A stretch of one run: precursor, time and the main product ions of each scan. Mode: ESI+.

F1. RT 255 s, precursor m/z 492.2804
s (>30%):
89.060 133.085 177.112 393.210 405.207 437.235 449.232 481.261
m (10-30%):
144.076 233.069 251.078 305.159 349.182 361.183

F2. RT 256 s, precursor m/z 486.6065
s (>30%):
89.060 133.086 177.112
m (10-30%):
87.046 90.063 102.068 124.081 145.084 221.140 349.182 393.210 437.237 449.233 481.262
w (<10%):
80.054 144.078 233.068 277.100 287.143 343.165 361.187 405.216

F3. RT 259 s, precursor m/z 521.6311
s (>30%):
89.060 133.085 177.113 393.210 437.236 449.235 481.262
m (10-30%):
144.077 166.090 233.070 493.260

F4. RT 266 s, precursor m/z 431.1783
s (>30%):
431.178
m (10-30%):
124.937 287.063
w (<10%):
142.947 185.115 288.067 425.160 429.154

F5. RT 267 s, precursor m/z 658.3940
s (>30%):
425.162 431.180
m (10-30%):
89.061 133.086 432.184
w (<10%):
111.073 177.115 221.142 299.055 409.200 426.167

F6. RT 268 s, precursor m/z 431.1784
s (>30%):
431.179
m (10-30%):
124.937 287.063
w (<10%):
142.947 185.115 288.066

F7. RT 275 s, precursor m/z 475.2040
s (>30%):
475.203
m (10-30%):
235.111

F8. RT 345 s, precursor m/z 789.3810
s (>30%):
789.384
w (<10%):
788.455

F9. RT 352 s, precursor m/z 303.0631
s (>30%):
88.076 284.296
m (10-30%):
123.119

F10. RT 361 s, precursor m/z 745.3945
s (>30%):
745.394
w (<10%):
745.248

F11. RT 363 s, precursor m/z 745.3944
s (>30%):
745.395
w (<10%):
745.081

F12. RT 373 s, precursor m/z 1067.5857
s (>30%):
1067.585
m (10-30%):
302.174 602.361
w (<10%):
137.134 216.922 307.267 448.220 449.216 466.225 584.350 603.358 748.404 749.424 766.409 767.413 902.518

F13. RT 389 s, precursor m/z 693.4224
s (>30%):
693.419
m (10-30%):
307.266
w (<10%):
80.950 89.059 128.957 133.088 158.964 177.111 221.139 226.955 288.923 675.402 690.087 690.406 690.748 691.076 691.417 691.879

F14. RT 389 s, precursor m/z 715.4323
s (>30%):
715.434
w (<10%):
89.060 133.085 307.262 308.266 399.181 525.293 613.347 649.389 690.074 690.409 712.934 713.414

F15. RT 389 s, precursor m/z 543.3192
s (>30%):
540.325 541.326 543.321
m (10-30%):
128.954 133.085 200.950 226.957 307.271 481.252 540.814

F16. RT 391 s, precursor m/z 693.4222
s (>30%):
693.420
m (10-30%):
307.262 690.409 690.744
w (<10%):
89.060 133.087 134.090 177.111 263.236 308.265 481.260 646.047 646.378 646.720 647.057 675.395 675.733 676.069 690.076 690.909 691.076 691.407

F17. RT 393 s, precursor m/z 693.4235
s (>30%):
693.421
m (10-30%):
307.263 690.075 690.411 690.743
w (<10%):
81.071 89.060 101.059 133.086 151.149 177.112 245.227 308.267 309.271 646.043 646.380 675.401 675.736 690.921 691.077 691.414 691.741

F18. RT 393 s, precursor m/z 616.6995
s (>30%):
540.008 616.698
m (10-30%):
307.263 477.991 558.017
w (<10%):
89.061 133.086 289.943 331.955 351.960 353.954 393.970 413.974 415.973 455.986 457.989 475.994 569.312 572.668 573.007 614.692 615.028

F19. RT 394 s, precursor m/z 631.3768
s (>30%):
631.373
m (10-30%):
307.263
w (<10%):
89.061 95.089 133.086 147.116 195.124 261.132 288.922 306.225 308.265 328.225 525.298 569.315 581.314 587.349 587.680 588.020 613.339 627.883 628.386 629.367

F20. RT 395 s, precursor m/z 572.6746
s (>30%):
572.672
m (10-30%):
307.265
w (<10%):
109.101 133.087 284.200 306.209 308.269 437.233 493.264 525.295 556.334 569.316 570.673

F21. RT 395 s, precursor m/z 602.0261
s (>30%):
602.022
m (10-30%):
307.267
w (<10%):
89.059 90.977 109.102 133.087 194.935 262.923 306.210 308.266 349.185 525.286 557.989 558.339 558.684 600.356

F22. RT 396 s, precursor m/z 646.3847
s (>30%):
213.186 646.384
m (10-30%):
133.084 214.188 307.260 393.206 644.006 644.382

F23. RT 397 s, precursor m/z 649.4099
s (>30%):
649.412
w (<10%):
89.059 307.268 463.262 533.122 646.045 646.386 646.718 647.389

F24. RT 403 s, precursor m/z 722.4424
s (>30%):
722.442
w (<10%):
89.060 95.087 133.085 177.110 307.264 343.214 375.203 656.402 656.908 657.404 664.896 719.389

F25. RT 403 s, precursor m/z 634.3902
s (>30%):
634.389
w (<10%):
89.060 133.085 144.078 166.090 177.113 307.263 308.267 309.274 568.349 568.848 577.338 577.833 631.379

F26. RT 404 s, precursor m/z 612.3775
s (>30%):
612.376
w (<10%):
89.059 133.085 307.262 308.267 343.223 546.332 555.322 609.872

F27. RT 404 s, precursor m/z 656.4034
s (>30%):
656.403
w (<10%):
102.068 124.079 133.087 147.115 177.113 307.262 308.265 309.274 343.229 437.243 507.280 568.355 590.363 590.864 591.365 653.399 653.888

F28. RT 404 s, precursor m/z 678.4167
s (>30%):
678.415
w (<10%):
89.057 95.087 133.087 195.124 200.953 226.954 258.185 307.262 308.259 343.227 481.257 546.338 558.370 612.377 612.877 613.381 675.411 676.391

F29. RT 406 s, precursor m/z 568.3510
s (>30%):
568.351
w (<10%):
89.061 109.100 133.084 158.965 195.126 226.952 307.264 308.266 502.320 502.809 511.299 565.322

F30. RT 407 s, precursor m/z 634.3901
s (>30%):
634.389
m (10-30%):
631.429
w (<10%):
89.059 133.086 307.263 308.268 568.351 568.854 569.352 630.427 632.434

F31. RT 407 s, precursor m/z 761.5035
s (>30%):
761.503
w (<10%):
140.068 226.954 307.262 758.465

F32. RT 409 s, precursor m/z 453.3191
s (>30%):
453.320
w (<10%):
437.238

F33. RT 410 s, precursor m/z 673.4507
s (>30%):
673.448
w (<10%):
82.944 133.087 200.952 216.927 226.949 227.199 228.204 607.368 670.410 670.909

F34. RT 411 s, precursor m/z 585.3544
s (>30%):
585.354
m (10-30%):
227.201
w (<10%):
89.062 133.087 228.205 519.313

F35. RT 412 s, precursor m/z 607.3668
s (>30%):
607.366
m (10-30%):
227.202
w (<10%):
128.959 133.086 228.203 307.265 308.262 333.191 541.327 541.826 605.365 605.423

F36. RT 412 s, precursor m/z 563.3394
s (>30%):
563.340
m (10-30%):
227.201
w (<10%):
133.085 228.203

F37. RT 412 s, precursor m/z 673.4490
s (>30%):
673.448
m (10-30%):
607.366
w (<10%):
158.962 200.948 227.202 519.313 541.322 541.823 607.866 671.439

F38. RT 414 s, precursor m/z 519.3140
s (>30%):
519.314
m (10-30%):
227.200
w (<10%):
133.086 228.204 453.273 453.773 516.309 516.804

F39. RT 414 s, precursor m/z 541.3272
s (>30%):
541.327
m (10-30%):
227.200 475.286
w (<10%):
207.053 228.203 246.072 251.077 351.677 431.262 431.758 432.260 439.241 453.273 453.777 475.789 483.273 538.309

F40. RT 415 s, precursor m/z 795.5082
s (>30%):
795.509
w (<10%):
227.201

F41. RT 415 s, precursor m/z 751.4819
s (>30%):
751.482
w (<10%):
751.849 751.944

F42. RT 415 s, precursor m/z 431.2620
s (>30%):
227.200 431.260
m (10-30%):
228.204
w (<10%):
89.059 95.085 109.102 133.087 152.061 161.065 174.070 183.080 189.043 196.085 218.100 233.069 251.077 277.101 318.184 428.257 428.754 429.258 429.318

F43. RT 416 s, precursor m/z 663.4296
s (>30%):
663.430
w (<10%):
463.253

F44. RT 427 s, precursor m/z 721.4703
s (>30%):
721.471
w (<10%):
128.955 200.953 216.922 226.948 307.263 378.908

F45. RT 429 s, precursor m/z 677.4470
s (>30%):
677.445
w (<10%):
158.961 200.951 675.409

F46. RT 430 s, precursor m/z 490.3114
s (>30%):
490.310
m (10-30%):
265.083 487.322
w (<10%):
89.059 90.976 128.954 185.113 218.920 488.375

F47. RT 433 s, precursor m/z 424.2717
s (>30%):
424.271
m (10-30%):
324.326

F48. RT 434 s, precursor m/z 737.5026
s (>30%):
737.503
w (<10%):
133.085 200.953 216.924 307.261 394.888

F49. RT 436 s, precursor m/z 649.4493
s (>30%):
649.451
w (<10%):
190.924 200.958 303.237

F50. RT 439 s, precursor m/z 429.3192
s (>30%):
429.319
m (10-30%):
311.293
w (<10%):
80.948 226.955 312.298

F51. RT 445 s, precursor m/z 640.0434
s (>30%):
640.045
w (<10%):
226.956 227.202 248.880 596.018 596.354 636.879

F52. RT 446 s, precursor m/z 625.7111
s (>30%):
622.029 623.032
m (10-30%):
540.007 541.010 624.034
w (<10%):
226.951 267.943 287.950 311.950 331.956 333.953 351.963 393.972 413.977 415.969 455.987 475.989 476.997 477.988 478.987 558.015 625.706

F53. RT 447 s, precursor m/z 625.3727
s (>30%):
622.028
m (10-30%):
540.006 623.032
w (<10%):
393.969 455.986 475.996 477.990 541.008 558.018 625.371

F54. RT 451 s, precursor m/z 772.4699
s (>30%):
772.467
w (<10%):
128.953 133.089 158.966 200.952 226.954 307.265 362.939 706.432 706.928 753.773

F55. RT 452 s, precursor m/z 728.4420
s (>30%):
728.441
w (<10%):
89.061 90.976 109.100 133.086 158.963 177.110 200.951 216.924 226.951 307.263 309.280 662.404 684.413 692.413 692.922 724.773

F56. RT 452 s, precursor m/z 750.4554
s (>30%):
750.455
w (<10%):
158.963 216.923 218.923 226.949 307.262 308.271 309.283 393.209 684.425 684.923

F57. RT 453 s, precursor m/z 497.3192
s (>30%):
497.319
w (<10%):
90.976 128.952 226.951

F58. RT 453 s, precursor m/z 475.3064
s (>30%):
475.306
w (<10%):
200.954 472.796 473.349

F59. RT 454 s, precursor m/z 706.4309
s (>30%):
706.429
w (<10%):
128.951 200.953 226.954 307.258 507.268 640.393 644.022

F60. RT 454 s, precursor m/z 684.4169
s (>30%):
684.414
w (<10%):
89.061 90.977 216.923 255.233 256.236 307.264 507.274 648.390 664.732

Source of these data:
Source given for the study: Marine Sediment
MS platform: impact
Sample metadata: method: C18 RP-UHPLC, positive mode, Bruker maXis Impact; material: marine reef sediment; extract: 50% methanol
Title: SEED Sediment Samples Dec 2018
Repository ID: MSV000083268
